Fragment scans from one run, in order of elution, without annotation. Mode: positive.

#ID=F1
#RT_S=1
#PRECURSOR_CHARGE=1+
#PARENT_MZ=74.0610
74.061 999
56.051 169
72.082 107
55.055 64
57.035 39
57.046 31
57.071 25
64.666 17
57.058 16

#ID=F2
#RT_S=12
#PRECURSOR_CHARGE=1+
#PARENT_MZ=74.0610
74.061 999
56.051 214
72.082 93
57.034 46
55.055 41
57.071 30
58.030 25
69.349 21
58.979 18
64.253 18

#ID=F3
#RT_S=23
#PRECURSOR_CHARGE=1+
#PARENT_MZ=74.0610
74.061 999
56.051 146
72.082 40
55.055 39
57.035 30
57.046 24
58.030 21
57.071 19
52.657 15
52.176 14

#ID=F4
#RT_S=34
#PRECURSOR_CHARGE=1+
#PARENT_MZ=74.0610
74.061 999
56.051 148
72.082 107
55.055 86
57.035 33
58.030 27
57.071 26
65.263 19
54.498 14

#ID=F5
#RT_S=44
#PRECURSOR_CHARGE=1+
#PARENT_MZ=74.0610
74.061 999
56.051 137
55.055 78
72.082 74
57.071 26
57.035 22
61.983 16
51.880 15

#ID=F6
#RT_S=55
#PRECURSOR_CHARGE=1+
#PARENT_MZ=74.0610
74.061 999
56.051 123
72.082 63
55.055 31
57.035 26
57.071 15
57.046 15
53.152 12

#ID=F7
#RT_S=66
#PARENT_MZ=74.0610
74.061 999
72.082 518
56.051 137
55.055 35
58.030 23

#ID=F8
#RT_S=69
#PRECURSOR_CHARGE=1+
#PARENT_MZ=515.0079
186.996 999
104.993 699
268.999 172

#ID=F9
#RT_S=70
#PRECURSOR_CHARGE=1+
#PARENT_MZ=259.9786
158.031 999
96.923 206
259.979 152
198.975 124
164.930 123
167.980 58
199.992 45

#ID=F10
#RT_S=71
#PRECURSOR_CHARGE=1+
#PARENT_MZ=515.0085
186.996 999
104.993 887
214.008 521
271.965 256
268.999 254
296.011 182
187.999 56
268.915 43
163.877 41
92.044 40

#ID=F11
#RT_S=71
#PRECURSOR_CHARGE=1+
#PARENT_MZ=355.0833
214.007 999
191.041 377
164.932 225
271.965 128
191.077 118
215.010 89
274.015 42

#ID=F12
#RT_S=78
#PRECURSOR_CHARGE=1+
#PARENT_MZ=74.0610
72.082 999
74.061 596
56.051 412
57.035 133

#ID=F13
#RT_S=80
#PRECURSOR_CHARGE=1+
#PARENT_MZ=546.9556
136.941 999
160.035 786
219.084 636
202.970 325
120.967 268
135.004 214
218.944 203
191.041 195
104.993 129
302.047 121

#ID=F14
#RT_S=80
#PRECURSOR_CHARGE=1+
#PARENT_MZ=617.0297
207.015 999
191.041 668
311.003 270
228.997 218
295.025 164
176.041 130
160.035 128
104.993 117
219.083 76
200.042 62

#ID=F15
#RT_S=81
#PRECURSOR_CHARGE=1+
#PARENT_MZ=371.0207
207.015 999
191.042 125
168.964 124
228.996 90
176.041 70

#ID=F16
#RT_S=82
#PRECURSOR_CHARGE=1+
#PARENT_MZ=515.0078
414.017 999
374.037 317
392.035 175
368.027 148
104.993 145
346.047 143
186.996 134
396.007 96
415.018 92

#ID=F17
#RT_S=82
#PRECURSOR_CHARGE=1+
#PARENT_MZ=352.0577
223.013 999
335.029 544
334.036 410
301.041 385
295.021 310
307.034 303
205.987 271
120.004 180
189.026 176
249.015 165

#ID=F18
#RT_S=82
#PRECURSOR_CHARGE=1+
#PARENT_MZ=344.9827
104.993 999
262.981 143
243.021 113
235.006 112
301.015 96
191.017 50
261.030 47
302.047 46
289.018 45
120.967 41

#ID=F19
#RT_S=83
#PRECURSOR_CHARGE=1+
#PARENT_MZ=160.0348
119.019 999
101.009 194
137.030 179
120.020 107
121.017 58

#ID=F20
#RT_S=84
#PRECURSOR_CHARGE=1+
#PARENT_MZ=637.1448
348.072 999
330.062 916
349.074 234
331.063 174
312.050 165
179.049 121
350.070 98
290.082 90
366.082 79
308.091 65

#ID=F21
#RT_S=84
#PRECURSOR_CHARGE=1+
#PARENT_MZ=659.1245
352.045 999
370.054 630
330.074 249
353.045 224
371.055 149
223.013 132
334.032 117
335.030 77
354.042 76
530.069 63

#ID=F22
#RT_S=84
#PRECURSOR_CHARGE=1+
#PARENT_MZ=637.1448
348.072 999
330.062 870
349.074 252
350.069 229
331.063 226
312.050 164
332.059 159
179.049 130
313.050 89
290.082 83

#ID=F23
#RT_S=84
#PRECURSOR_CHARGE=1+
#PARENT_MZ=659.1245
352.045 999
370.054 639
330.074 293
353.045 270
354.041 221
371.056 182
372.052 140
223.013 119
334.033 109
335.032 87

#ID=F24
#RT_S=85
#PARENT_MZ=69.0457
69.046 999
56.966 25

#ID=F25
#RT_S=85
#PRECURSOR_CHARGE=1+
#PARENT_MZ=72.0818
72.082 999
57.058 189
55.055 121
56.051 34
53.040 32
59.522 18
56.059 15
58.062 11

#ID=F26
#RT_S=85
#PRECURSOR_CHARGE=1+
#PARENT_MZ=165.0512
118.080 999
142.036 503
119.020 274
120.081 144
121.017 98
124.025 81
101.009 77
160.046 71
102.072 59
143.037 57

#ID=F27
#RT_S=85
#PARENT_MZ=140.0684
119.020 999
101.009 256
98.976 226
137.030 193
116.986 173
124.025 91
134.997 73
68.998 55

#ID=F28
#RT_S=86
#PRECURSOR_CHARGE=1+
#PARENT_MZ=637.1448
348.072 999
330.063 898
349.074 551
350.070 548
331.063 455
332.059 410
179.049 189
312.050 142
313.052 134
245.042 94

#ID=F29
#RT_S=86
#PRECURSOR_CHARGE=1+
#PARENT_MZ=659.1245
352.045 999
370.054 749
353.045 520
354.040 410
330.074 367
372.052 347
371.056 331
334.032 135
223.013 134
335.031 116

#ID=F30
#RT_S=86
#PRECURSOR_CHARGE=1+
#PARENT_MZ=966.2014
659.115 999
352.044 947
370.055 663
530.072 489
660.122 460
330.073 405
548.081 198
531.070 186
353.044 183
371.054 95

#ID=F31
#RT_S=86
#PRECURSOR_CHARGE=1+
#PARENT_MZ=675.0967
368.021 999
386.029 299
546.050 167
529.023 136
92.043 135
512.062 86
369.023 65
548.061 51
330.073 45

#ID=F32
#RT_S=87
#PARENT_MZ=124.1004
119.020 999
77.092 529
101.009 231
120.020 115
121.017 92
59.069 49

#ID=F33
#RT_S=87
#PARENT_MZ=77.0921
59.069 999
77.092 580
61.066 208
58.996 165
60.058 43

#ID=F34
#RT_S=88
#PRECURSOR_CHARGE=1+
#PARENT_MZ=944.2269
348.071 999
330.061 624
349.073 216
331.064 149
308.090 49

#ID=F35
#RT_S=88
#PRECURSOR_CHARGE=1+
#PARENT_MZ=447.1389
348.072 999
330.061 972
350.069 967
349.074 832
331.063 770
332.059 768
312.051 276
313.053 227
314.048 219
273.039 131

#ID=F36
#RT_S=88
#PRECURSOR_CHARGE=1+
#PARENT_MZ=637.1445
350.070 999
332.059 794
349.073 552
330.063 441
331.064 400
348.072 390
314.049 184
351.071 180
179.049 135
92.044 118

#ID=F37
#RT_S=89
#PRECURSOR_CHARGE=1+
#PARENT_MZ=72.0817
72.082 999
57.058 296
55.055 280
53.040 48
56.051 48

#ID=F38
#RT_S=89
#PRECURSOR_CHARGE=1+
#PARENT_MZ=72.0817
72.082 999
55.055 689
57.058 325
56.051 97
56.059 72
53.040 65

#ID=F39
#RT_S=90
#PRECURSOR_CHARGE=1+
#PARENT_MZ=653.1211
346.039 999
364.049 260
347.043 136
328.027 71
312.052 67
348.035 65
235.007 62
320.059 58
365.051 54
302.048 43

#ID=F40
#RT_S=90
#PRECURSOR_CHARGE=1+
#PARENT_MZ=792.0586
179.049 999
162.022 598
76.023 486
233.060 233
308.092 224
92.043 211
112.051 93
144.013 71
596.570 56
163.120 56

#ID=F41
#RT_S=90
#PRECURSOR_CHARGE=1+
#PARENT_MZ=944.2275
348.072 999
330.061 642
349.075 192
350.069 175
332.060 120
331.063 101
308.089 89
366.082 59
290.081 52
92.042 51

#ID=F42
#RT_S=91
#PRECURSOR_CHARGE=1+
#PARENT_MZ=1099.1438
179.049 999
308.091 682
162.022 441
233.059 362
76.022 351
92.042 120
112.052 78
83.967 76
330.072 73
130.051 72

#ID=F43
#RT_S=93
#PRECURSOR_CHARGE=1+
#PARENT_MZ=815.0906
136.063 999
179.049 324
410.025 249
162.022 194
76.022 159
376.907 85
428.036 61
200.933 60
348.072 57
703.157 49

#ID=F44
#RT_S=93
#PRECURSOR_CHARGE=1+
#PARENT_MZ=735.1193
136.062 999
348.071 216
428.038 106
137.066 55

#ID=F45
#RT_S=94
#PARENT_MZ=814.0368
136.062 999
410.026 709
179.049 507
428.037 312
308.092 279
508.012 234
162.021 211
376.911 170
348.070 160
233.058 156

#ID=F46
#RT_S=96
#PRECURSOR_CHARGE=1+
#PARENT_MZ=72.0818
72.082 999
55.055 516
57.058 229
56.051 212
56.059 79
57.035 55
53.040 23

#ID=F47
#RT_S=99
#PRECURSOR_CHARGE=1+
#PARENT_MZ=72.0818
72.082 999
55.055 417
57.058 181
70.066 60
56.051 39
53.040 31

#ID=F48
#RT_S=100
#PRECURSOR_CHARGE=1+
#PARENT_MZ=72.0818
72.082 999
55.055 547
57.058 218
56.051 217
57.034 69
56.059 67
53.040 22

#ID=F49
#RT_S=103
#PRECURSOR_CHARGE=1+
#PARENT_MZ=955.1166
136.062 999
508.006 681
410.026 211
232.083 113
522.622 68
189.167 59
211.815 54

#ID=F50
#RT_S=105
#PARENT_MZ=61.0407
61.041 999
58.996 15
54.534 10

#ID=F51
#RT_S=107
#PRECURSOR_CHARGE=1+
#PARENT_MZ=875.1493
136.062 999
428.037 882
232.083 210
348.069 163
429.038 114
97.029 63
92.043 56

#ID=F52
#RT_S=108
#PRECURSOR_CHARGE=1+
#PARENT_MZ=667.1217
136.063 999
137.067 217
429.041 137
428.037 129
348.071 112
349.074 107
97.029 74
430.042 72
232.083 71
233.087 55

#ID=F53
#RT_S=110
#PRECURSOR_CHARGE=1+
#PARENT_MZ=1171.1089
136.063 999
428.038 934
348.072 189
232.084 155
429.038 101
92.041 95
97.029 60

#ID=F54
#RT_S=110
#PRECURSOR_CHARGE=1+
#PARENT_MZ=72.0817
72.082 999
55.055 552
57.058 222
70.066 87
56.051 55
53.040 41

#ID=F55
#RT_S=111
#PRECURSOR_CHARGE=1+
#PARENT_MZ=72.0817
72.082 999
55.055 592
56.051 439
57.058 188
57.035 123
58.030 24

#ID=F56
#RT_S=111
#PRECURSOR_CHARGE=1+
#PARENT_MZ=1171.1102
136.062 999
428.038 656
232.084 177
348.071 150
429.037 130

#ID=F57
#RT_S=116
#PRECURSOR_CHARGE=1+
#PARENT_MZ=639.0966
136.062 999
410.028 259
428.037 149
348.071 100
97.029 52
92.044 48

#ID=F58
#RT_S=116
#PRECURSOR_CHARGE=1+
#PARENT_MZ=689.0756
136.062 999
410.027 199
428.036 113
97.029 44

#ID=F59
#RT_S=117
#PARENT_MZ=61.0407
61.041 999
59.061 27

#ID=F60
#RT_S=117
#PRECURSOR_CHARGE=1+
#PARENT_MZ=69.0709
53.003 999
69.071 430
67.055 185
54.011 63
55.019 58
53.040 43

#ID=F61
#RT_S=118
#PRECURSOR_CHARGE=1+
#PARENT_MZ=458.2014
165.055 999
136.076 726
182.082 620
157.050 110
123.045 104
166.058 67
119.050 64
183.085 63
147.044 62
137.080 57

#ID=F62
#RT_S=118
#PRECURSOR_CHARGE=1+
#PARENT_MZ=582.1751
401.103 999
238.039 848
256.050 782
402.104 258
383.091 100
356.081 77
92.043 61
401.057 60
239.042 58
256.025 58

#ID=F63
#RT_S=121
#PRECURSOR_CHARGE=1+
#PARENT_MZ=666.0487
136.062 999
428.037 237
348.072 170
97.029 149
232.083 97
137.067 80
429.039 67
349.072 41

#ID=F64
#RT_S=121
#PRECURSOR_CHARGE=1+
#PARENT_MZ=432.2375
319.155 999
301.145 364
129.102 149
206.071 133
320.158 106
92.043 53
337.165 52
224.081 51

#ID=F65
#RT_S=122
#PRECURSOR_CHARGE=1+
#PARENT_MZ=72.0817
72.082 999
55.055 668
57.058 259
70.066 142
56.051 67

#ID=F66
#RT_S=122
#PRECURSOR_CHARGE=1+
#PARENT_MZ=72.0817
72.082 999
55.055 679
56.051 546
57.058 262
57.035 246
53.040 47

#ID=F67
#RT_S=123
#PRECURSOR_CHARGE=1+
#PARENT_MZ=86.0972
86.097 999
69.071 185
84.045 39
57.954 18

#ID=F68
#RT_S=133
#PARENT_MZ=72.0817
72.082 999
55.055 735
57.058 226
70.066 106
56.051 67

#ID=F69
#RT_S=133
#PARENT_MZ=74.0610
74.061 999
72.082 333
55.055 251
56.051 185
57.058 107
57.035 37
57.071 35
58.030 29
56.059 26
65.417 16

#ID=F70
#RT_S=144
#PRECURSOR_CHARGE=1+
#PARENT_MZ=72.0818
72.082 999
55.055 587
57.058 251
70.066 72
56.051 64
56.059 26

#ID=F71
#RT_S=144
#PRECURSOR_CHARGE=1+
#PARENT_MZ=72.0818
72.082 999
56.051 614
55.055 531
57.035 239
57.058 235
58.030 110
57.071 99
55.058 67

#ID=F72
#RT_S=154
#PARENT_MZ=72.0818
72.082 999
55.055 473
57.058 185
70.066 75
56.051 70
53.040 19

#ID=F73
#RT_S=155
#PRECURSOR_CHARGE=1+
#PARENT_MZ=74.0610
74.061 999
72.082 256
56.051 168
55.055 145
57.058 60
57.035 30
58.030 17
57.071 16
52.183 16
69.753 15

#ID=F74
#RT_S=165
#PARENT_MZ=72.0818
72.082 999
55.055 540
57.058 220
70.066 103
56.051 71
55.019 28

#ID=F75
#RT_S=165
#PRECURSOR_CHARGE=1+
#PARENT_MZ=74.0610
74.061 999
72.082 318
56.051 194
55.055 151
57.058 61
57.035 35
58.030 21
62.656 20
57.071 20
57.046 13

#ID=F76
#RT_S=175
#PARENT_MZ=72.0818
72.082 999
55.055 445
57.058 144
70.066 35
56.051 24

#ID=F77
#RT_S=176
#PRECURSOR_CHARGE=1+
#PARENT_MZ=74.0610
74.061 999
72.082 215
55.055 159
56.051 134
57.058 68
57.035 35
57.071 21
58.030 16
61.267 16
60.247 13

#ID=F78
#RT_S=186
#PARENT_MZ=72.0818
72.082 999
55.055 627
57.058 270
56.051 78
70.066 46
55.019 26

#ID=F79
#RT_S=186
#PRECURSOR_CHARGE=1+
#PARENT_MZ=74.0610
74.061 999
72.082 195
56.051 156
55.055 131
57.058 58
57.035 56
57.071 32
57.046 14
58.030 14
57.946 13

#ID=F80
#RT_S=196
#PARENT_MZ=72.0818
72.082 999
55.055 635
57.058 200
70.066 79
56.050 38
55.019 34

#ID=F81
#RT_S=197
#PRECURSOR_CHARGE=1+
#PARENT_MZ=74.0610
74.061 999
72.082 227
56.051 170
55.055 134
57.035 63
57.058 34
57.071 33
58.030 30
54.349 14
57.233 14

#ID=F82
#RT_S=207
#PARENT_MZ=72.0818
72.082 999
55.055 574
57.058 198
70.066 91
56.050 42
55.019 39

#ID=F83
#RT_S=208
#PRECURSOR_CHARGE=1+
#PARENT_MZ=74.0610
74.061 999
72.082 186
56.051 157
55.055 143
57.059 36
57.035 35

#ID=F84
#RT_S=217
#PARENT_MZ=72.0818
72.082 999
55.055 580
57.058 253
70.066 75
55.019 46
56.051 41

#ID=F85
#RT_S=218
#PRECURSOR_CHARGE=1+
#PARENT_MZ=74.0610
74.061 999
72.082 219
56.051 162
55.055 138
57.058 38
57.035 28
58.030 25
57.071 25

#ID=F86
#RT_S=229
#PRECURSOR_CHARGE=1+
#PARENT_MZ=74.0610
74.061 999
72.082 195
56.051 170
55.055 145
57.035 35
58.030 20
57.058 20
57.071 17
56.604 12
54.754 12

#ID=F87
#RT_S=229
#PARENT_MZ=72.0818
72.082 999
55.055 631
57.058 250
70.066 66
56.050 32
55.019 29

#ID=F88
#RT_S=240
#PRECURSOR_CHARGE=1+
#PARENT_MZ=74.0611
74.061 999
72.082 163
56.051 154
55.055 105
57.035 36
57.071 23
61.080 16
58.030 15
57.664 14
50.897 12

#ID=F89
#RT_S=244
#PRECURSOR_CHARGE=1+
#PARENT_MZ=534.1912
369.113 999
222.045 874
240.056 421
370.114 163
387.123 108
351.103 89
204.034 57
223.048 47
324.090 43

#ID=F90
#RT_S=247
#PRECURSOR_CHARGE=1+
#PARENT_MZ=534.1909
222.045 999
369.113 989
240.055 499
370.115 285
223.047 167
351.101 154
204.035 135
387.124 51
178.054 46

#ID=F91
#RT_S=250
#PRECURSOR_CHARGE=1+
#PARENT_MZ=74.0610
74.061 999
72.082 184
56.051 138
55.055 95
58.030 27
57.035 26
57.059 22
57.071 18
57.046 16
62.253 13

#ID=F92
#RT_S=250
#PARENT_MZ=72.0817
72.082 999
55.055 707
57.058 223
70.066 49
56.051 37
55.019 29

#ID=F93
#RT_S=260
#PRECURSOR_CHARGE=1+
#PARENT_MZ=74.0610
74.061 999
72.082 155
55.055 117
56.050 114
57.035 56
57.071 29
57.058 27
58.030 15
54.830 14
59.037 13

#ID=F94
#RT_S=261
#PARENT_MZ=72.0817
72.082 999
55.055 668
57.058 281
56.051 63
70.066 45
53.040 31

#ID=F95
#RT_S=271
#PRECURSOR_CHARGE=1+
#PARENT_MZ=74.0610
74.061 999
72.082 199
56.051 130
55.055 120
57.058 33
58.030 29
57.071 24
57.035 23
61.774 16

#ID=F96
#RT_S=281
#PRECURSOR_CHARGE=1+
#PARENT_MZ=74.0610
74.061 999
72.082 169
56.051 141
55.055 94
57.035 36
57.071 20
58.030 20
57.058 17

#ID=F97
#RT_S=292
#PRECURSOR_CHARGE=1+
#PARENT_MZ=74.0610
74.061 999
72.082 166
56.051 154
55.055 122
58.030 17
57.035 16
57.071 13
50.313 13
52.465 12
51.062 12

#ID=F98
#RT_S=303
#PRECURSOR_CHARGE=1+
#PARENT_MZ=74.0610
74.061 999
72.082 163
56.051 132
55.055 107
57.071 37
57.058 26
58.030 26
57.035 24
69.939 16
64.915 15

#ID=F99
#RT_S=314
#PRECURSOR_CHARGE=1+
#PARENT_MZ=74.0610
74.061 999
56.051 130
55.055 93
72.082 75
57.058 32
57.035 23
58.030 15
57.071 12
56.200 12
55.856 12

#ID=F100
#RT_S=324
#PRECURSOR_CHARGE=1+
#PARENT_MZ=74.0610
74.061 999
72.082 143
56.051 128
55.055 95
57.058 33
58.030 26
57.035 26
57.071 22
57.046 20
59.839 14

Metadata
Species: Homo sapiens
Mass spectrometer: Q Exactive
Material: cultured cells
Project: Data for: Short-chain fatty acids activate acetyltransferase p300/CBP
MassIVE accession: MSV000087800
